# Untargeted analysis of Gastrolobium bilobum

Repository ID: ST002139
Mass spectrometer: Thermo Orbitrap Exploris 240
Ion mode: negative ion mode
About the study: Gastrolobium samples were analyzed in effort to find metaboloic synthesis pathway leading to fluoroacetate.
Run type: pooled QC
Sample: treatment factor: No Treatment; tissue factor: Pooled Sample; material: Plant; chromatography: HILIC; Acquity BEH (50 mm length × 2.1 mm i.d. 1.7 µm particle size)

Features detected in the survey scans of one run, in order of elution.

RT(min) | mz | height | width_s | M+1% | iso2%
0.03 | 186.8642 | 5.1e4 | 7 | - | -
0.05 | 240.9020 | 6.7e4 | 5 | - | -
0.05 | 50.5201 | 6.6e4 | 1 | - | -
0.05 | 227.0591 | 7.6e4 | 4 | - | -
0.14 | 197.8080 | 1.1e5 | 1 | - | -
0.14 | 199.8050 | 9.3e4 | 1 | - | -
0.14 | 195.8109 | 8.1e4 | 1 | - | -
0.14 | 320.9963 | 5.7e4 | 1 | - | -
0.14 | 226.9785 | 1.2e5 | 1 | - | -
0.14 | 182.8966 | 1.1e5 | 1 | - | -
0.14 | 207.8367 | 1.9e5 | 1 | - | -
0.14 | 205.8397 | 1.8e5 | 1 | - | -
0.14 | 326.9034 | 1.5e5 | 1 | - | -
0.14 | 349.8673 | 1.4e5 | 2 | - | -
0.14 | 344.9790 | 1.0e5 | 2 | - | -
0.14 | 194.9243 | 8.6e4 | 1 | - | -
0.14 | 136.9098 | 7.3e4 | 1 | - | -
0.14 | 340.8363 | 5.9e4 | 1 | - | -
0.14 | 394.8906 | 5.8e4 | 1 | - | -
0.14 | 119.9075 | 5.6e4 | 1 | - | -
0.15 | 129.9364 | 4.7e5 | 1 | - | -
0.15 | 258.9159 | 3.9e5 | 1 | - | -
0.15 | 98.9490 | 2.9e5 | 1 | - | -
0.15 | 386.8413 | 1.9e5 | 1 | 16 | 23
0.15 | 248.9602 | 1.6e5 | 1 | - | -
0.15 | 336.8587 | 1.3e5 | 1 | - | -
0.15 | 102.9488 | 1.2e5 | 4 | - | -
0.15 | 331.9327 | 9.9e4 | 1 | - | -
0.15 | 264.9344 | 9.3e4 | 1 | - | -
0.15 | 58.6057 | 9.2e4 | 1 | - | -
0.15 | 130.9365 | 5.9e4 | 1 | - | -
0.15 | 543.4419 | 3.2e5 | 1 | 43 | -
0.15 | 335.8910 | 3.2e5 | 1 | 17 | -
0.15 | 586.3741 | 2.4e5 | 2 | - | -
0.15 | 285.9086 | 1.9e5 | 3 | - | -
0.15 | 180.9730 | 1.7e5 | 1 | - | -
0.15 | 218.9634 | 1.6e5 | 1 | - | -
0.15 | 115.9207 | 1.3e5 | 2 | - | -
0.15 | 681.2964 | 1.2e5 | 1 | 43 | -
0.15 | 174.9261 | 1.1e5 | 1 | - | -
0.15 | 98.9392 | 1.1e5 | 4 | - | -
0.15 | 65.2653 | 1.1e5 | 1 | - | -
0.15 | 385.8732 | 1.1e5 | 1 | - | -
0.15 | 237.0768 | 1.0e5 | 1 | - | -
0.15 | 367.9066 | 7.2e4 | 1 | - | -
0.15 | 101.9415 | 6.6e4 | 3 | - | -
0.15 | 383.8806 | 6.6e4 | 1 | - | -
0.15 | 171.9317 | 6.2e4 | 1 | - | -
0.15 | 147.9470 | 5.8e4 | 1 | - | -
0.15 | 147.9270 | 5.4e4 | 1 | - | -
0.15 | 563.4317 | 5.1e4 | 1 | - | -
0.15 | 129.9758 | 5.4e5 | 1 | - | -
0.15 | 117.0193 | 2.6e5 | 3 | - | -
0.15 | 172.9579 | 1.7e5 | 1 | - | -
0.15 | 223.9086 | 1.6e5 | 2 | - | -
0.15 | 553.2891 | 1.5e5 | 1 | - | -
0.15 | 459.3266 | 1.5e5 | 1 | 36 | -
0.15 | 461.1156 | 1.4e5 | 1 | - | -
0.15 | 619.3718 | 1.2e5 | 1 | 40 | -
0.15 | 601.3613 | 1.2e5 | 1 | - | -
0.15 | 505.3323 | 7.2e4 | 1 | - | -
0.15 | 275.8797 | 7.0e4 | 1 | - | -
0.15 | 491.3740 | 6.7e4 | 1 | - | -
0.16 | 250.1449 | 5.7e5 | 1 | 15 | -
0.16 | 220.1469 | 2.9e5 | 1 | - | -
0.16 | 489.3954 | 2.6e5 | 1 | 39 | -
0.16 | 339.2330 | 2.6e5 | 1 | 27 | -
0.16 | 171.9469 | 2.0e5 | 1 | - | -
0.16 | 602.3679 | 1.3e5 | 1 | - | -
0.16 | 306.1097 | 1.1e5 | 1 | - | -
0.16 | 241.0492 | 8.5e4 | 1 | - | -
0.16 | 599.3812 | 8.4e4 | 1 | - | -
0.16 | 523.2793 | 5.5e4 | 1 | - | -
0.16 | 635.3666 | 5.2e4 | 1 | - | -
0.16 | 194.9058 | 5.6e5 | 2 | - | -
0.16 | 191.0561 | 2.5e5 | 1 | - | -
0.16 | 273.8911 | 2.4e5 | 1 | - | -
0.16 | 521.3554 | 1.1e5 | 1 | - | -
0.16 | 195.9058 | 8.1e4 | 2 | - | -
0.16 | 87.0087 | 8.0e4 | 1 | - | -
0.16 | 363.2002 | 7.6e4 | 1 | - | -
0.16 | 157.9313 | 5.8e4 | 3 | - | -
0.16 | 701.4271 | 5.2e4 | 1 | - | -
0.16 | 561.2938 | 5.1e4 | 1 | - | -
0.16 | 489.2776 | 6.0e5 | 1 | 38 | 29
0.16 | 299.9192 | 4.1e5 | 1 | 16 | -
0.16 | 495.3693 | 2.9e5 | 1 | 31 | -
0.16 | 564.3440 | 2.3e5 | 1 | - | -
0.16 | 547.3145 | 2.1e5 | 1 | 34 | -
0.16 | 277.9081 | 1.8e5 | 1 | - | -
0.16 | 148.0544 | 1.4e5 | 1 | - | -
0.16 | 540.2718 | 1.4e5 | 1 | - | -
0.16 | 264.1605 | 1.3e5 | 1 | - | -
0.16 | 432.3333 | 1.0e5 | 1 | - | -
0.16 | 191.0198 | 8.0e4 | 3 | - | -
0.16 | 88.0040 | 7.9e4 | 3 | - | -
0.16 | 219.9501 | 6.9e4 | 1 | - | -
0.16 | 417.2716 | 6.3e4 | 1 | - | -
0.16 | 185.9473 | 5.8e4 | 4 | - | -
0.16 | 509.2991 | 5.8e4 | 1 | - | -
0.16 | 313.0971 | 5.7e4 | 1 | - | -
0.16 | 382.3328 | 6.0e5 | 1 | 24 | -
0.16 | 412.1924 | 3.4e5 | 1 | 28 | -
0.16 | 346.1773 | 2.3e5 | 1 | - | -
0.16 | 195.1390 | 2.1e5 | 1 | - | -
0.16 | 556.4584 | 2.1e5 | 1 | 30 | -
0.16 | 177.9031 | 1.4e5 | 2 | - | -
0.16 | 63.0440 | 1.3e5 | 1 | - | -
0.16 | 384.1639 | 1.3e5 | 1 | - | -
0.16 | 259.0303 | 1.2e5 | 1 | - | -
0.16 | 329.2698 | 1.1e5 | 1 | - | -
0.16 | 285.1167 | 1.0e5 | 1 | - | -
0.16 | 338.1611 | 1.0e5 | 1 | - | -
0.16 | 572.4535 | 8.8e4 | 1 | - | -
0.16 | 511.3276 | 8.5e4 | 1 | - | -
0.16 | 145.9310 | 7.2e4 | 2 | - | -
0.16 | 270.2075 | 7.0e4 | 1 | - | -
0.16 | 177.0957 | 7.0e4 | 2 | - | -
0.16 | 103.0037 | 6.9e4 | 2 | - | -
0.16 | 145.9417 | 6.9e4 | 3 | - | -
0.16 | 369.2086 | 6.8e4 | 1 | - | -
0.16 | 157.1234 | 6.3e4 | 1 | - | -
0.16 | 270.1348 | 5.3e4 | 1 | - | -
0.17 | 311.1687 | 5.6e5 | 1 | 19 | -
0.17 | 325.1843 | 4.4e5 | 1 | 20 | -
0.17 | 580.3394 | 4.2e5 | 1 | 35 | -
0.17 | 283.2643 | 3.9e5 | 1 | - | -
0.17 | 297.1531 | 3.6e5 | 1 | 20 | -
0.17 | 80.9748 | 3.1e5 | 1 | - | -
0.17 | 395.2441 | 2.6e5 | 1 | - | -
0.17 | 528.0875 | 2.4e5 | 1 | - | -
0.17 | 596.3343 | 1.9e5 | 1 | 51 | -
0.17 | 530.0853 | 1.7e5 | 1 | 42 | -
0.17 | 503.0667 | 1.7e5 | 1 | - | -
0.17 | 216.0878 | 1.4e5 | 1 | - | -
0.17 | 393.1963 | 1.4e5 | 1 | - | -
0.17 | 265.1479 | 1.4e5 | 2 | - | -
0.17 | 399.3228 | 1.3e5 | 1 | - | -
0.17 | 330.1710 | 1.3e5 | 1 | - | -
0.17 | 372.3040 | 1.2e5 | 1 | - | -
0.17 | 289.1810 | 1.2e5 | 1 | - | -
0.17 | 477.2543 | 1.2e5 | 1 | - | -
0.17 | 317.1394 | 1.1e5 | 1 | - | -
0.17 | 78.9188 | 1.0e5 | 1 | - | -
0.17 | 281.9501 | 8.5e4 | 2 | - | -
0.17 | 353.2004 | 8.5e4 | 1 | - | -
0.17 | 437.2566 | 7.7e4 | 1 | - | -
0.17 | 61.0021 | 7.6e4 | 1 | - | -
0.17 | 405.2286 | 7.6e4 | 1 | - | -
0.17 | 395.1900 | 7.0e4 | 1 | - | -
0.17 | 278.1397 | 5.8e4 | 1 | - | -
0.17 | 221.1549 | 5.6e4 | 1 | - | -
0.17 | 223.1340 | 5.9e5 | 1 | 18 | -
0.17 | 536.9871 | 5.0e5 | 1 | 25 | 67
0.17 | 355.1585 | 2.7e5 | 1 | - | -
0.17 | 145.9236 | 2.7e5 | 4 | - | -
0.17 | 534.9892 | 2.7e5 | 1 | - | -
0.17 | 379.1948 | 2.3e5 | 1 | - | -
0.17 | 189.9316 | 2.0e5 | 2 | - | -
0.17 | 68.9958 | 1.7e5 | 4 | - | -
0.17 | 60.7801 | 1.7e5 | 1 | - | -
0.17 | 63.9926 | 1.6e5 | 2 | - | -
0.17 | 294.1348 | 1.5e5 | 1 | - | -
0.17 | 277.1842 | 1.5e5 | 1 | - | -
0.17 | 501.0689 | 1.4e5 | 1 | - | -
0.17 | 82.9719 | 1.3e5 | 1 | - | -
0.17 | 562.0079 | 1.1e5 | 1 | - | -
0.17 | 305.2156 | 1.1e5 | 1 | - | -
0.17 | 336.1204 | 1.0e5 | 1 | - | -
0.17 | 317.2122 | 1.0e5 | 2 | - | -
0.17 | 227.0594 | 9.3e4 | 2 | - | -
0.17 | 60.5581 | 7.6e4 | 1 | - | -
0.17 | 158.9755 | 6.4e4 | 2 | - | -
0.17 | 419.2039 | 6.4e4 | 1 | - | -
0.17 | 391.2129 | 6.2e4 | 1 | - | -
0.17 | 606.3400 | 6.1e4 | 1 | - | -
0.17 | 199.0068 | 6.0e4 | 2 | - | -
0.17 | 540.9823 | 5.9e4 | 1 | - | -
0.17 | 162.9780 | 5.0e4 | 5 | - | -
0.17 | 377.1967 | 3.9e5 | 1 | - | -
0.17 | 410.2912 | 3.9e5 | 1 | 30 | -
0.17 | 297.2435 | 3.5e5 | 1 | - | -
0.17 | 383.1902 | 2.7e5 | 1 | 32 | -
0.17 | 355.1762 | 2.3e5 | 1 | - | -
0.17 | 537.2938 | 2.2e5 | 1 | 17 | -
0.17 | 564.0063 | 1.9e5 | 1 | 31 | 51
0.17 | 683.2617 | 1.9e5 | 1 | 53 | 100
0.17 | 400.2628 | 1.5e5 | 1 | - | -
0.17 | 171.0663 | 1.4e5 | 2 | - | -
0.17 | 194.0823 | 1.2e5 | 1 | - | -
0.17 | 386.2828 | 1.2e5 | 1 | - | -
0.17 | 337.2135 | 1.1e5 | 1 | - | -
0.17 | 341.2336 | 1.0e5 | 2 | - | -
0.17 | 441.2977 | 9.2e4 | 1 | - | -
0.17 | 461.3239 | 8.5e4 | 1 | - | -
0.17 | 442.3537 | 8.4e4 | 1 | - | -
0.17 | 298.1197 | 8.4e4 | 1 | - | -
0.17 | 423.2026 | 8.2e4 | 1 | - | -
0.17 | 117.9287 | 8.2e4 | 2 | - | -
0.17 | 369.3010 | 7.7e4 | 1 | - | -
